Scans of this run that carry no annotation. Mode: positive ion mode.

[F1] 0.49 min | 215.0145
215.014 999
199.002 133
193.036 89
191.973 123
187.992 84
186.996 123
179.049 133
174.965 108
173.984 359
173.099 118
173.082 84
155.974 300
153.974 261
145.006 157
144.952 157
142.952 197
136.929 128
136.059 103
132.954 226
130.050 118
129.955 123
128.992 123

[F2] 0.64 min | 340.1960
322.074 32
249.004 33
176.093 58
133.105 139
132.100 999
123.048 30
86.096 247

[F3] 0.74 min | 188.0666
188.069 999
186.118 74
182.027 61
178.053 77
175.106 61
171.967 85
169.092 85
165.188 66
161.006 64
159.961 69
158.976 80
143.120 74
142.998 164
140.999 66
140.055 69
139.107 80
132.100 82
119.978 66
118.991 64
114.016 64
98.974 212
97.965 61

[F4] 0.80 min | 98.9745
98.974 999
74.951 69

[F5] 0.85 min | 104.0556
104.057 999
77.034 407

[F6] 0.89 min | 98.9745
99.469 61
98.974 999
98.779 67
98.353 43
98.059 126
97.967 35

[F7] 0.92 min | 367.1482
367.148 999
350.983 92
349.131 97
332.125 100
309.014 117
296.097 100
269.014 85
258.107 92
253.027 130
247.106 232
241.869 82
235.016 217
231.081 110
230.081 262
194.977 85
188.060 100
184.072 150
170.101 97
144.078 147
137.044 237
130.045 97
114.088 87

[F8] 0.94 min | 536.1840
416.919 43
370.139 43
370.109 90
369.111 177
368.162 49
334.007 46
293.027 43
270.090 34
269.101 226
268.102 999
244.943 37
240.057 86
208.970 47
185.086 46
174.039 44
159.016 34
138.047 51
137.045 912
137.017 34
136.061 529
126.052 39
119.034 34

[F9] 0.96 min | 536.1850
369.115 44
356.049 40
270.105 72
269.087 136
268.102 999
241.057 48
240.052 36
166.089 45
159.026 51
138.044 39
137.046 728
136.060 309

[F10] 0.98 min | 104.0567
104.055 999
86.058 175
77.038 225

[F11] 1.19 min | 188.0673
188.068 999
172.094 22
171.112 46
161.015 29
156.996 24
143.117 92
134.994 33
128.981 35
127.044 46
116.987 65
101.007 31
100.981 65
98.975 109
86.094 62
85.897 33
74.975 29

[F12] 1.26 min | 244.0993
229.064 98
223.012 130
204.974 254
195.009 133
187.106 185
177.013 107
176.984 133
173.981 156
166.084 999
158.992 130
158.972 140
155.973 329
149.058 104
149.002 111
142.031 91
140.004 153
137.128 85
132.062 146
127.052 225
120.081 540
118.082 85
98.972 107

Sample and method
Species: Mus musculus
Acquired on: maXis
Health: autism spectrum disorder model
Project: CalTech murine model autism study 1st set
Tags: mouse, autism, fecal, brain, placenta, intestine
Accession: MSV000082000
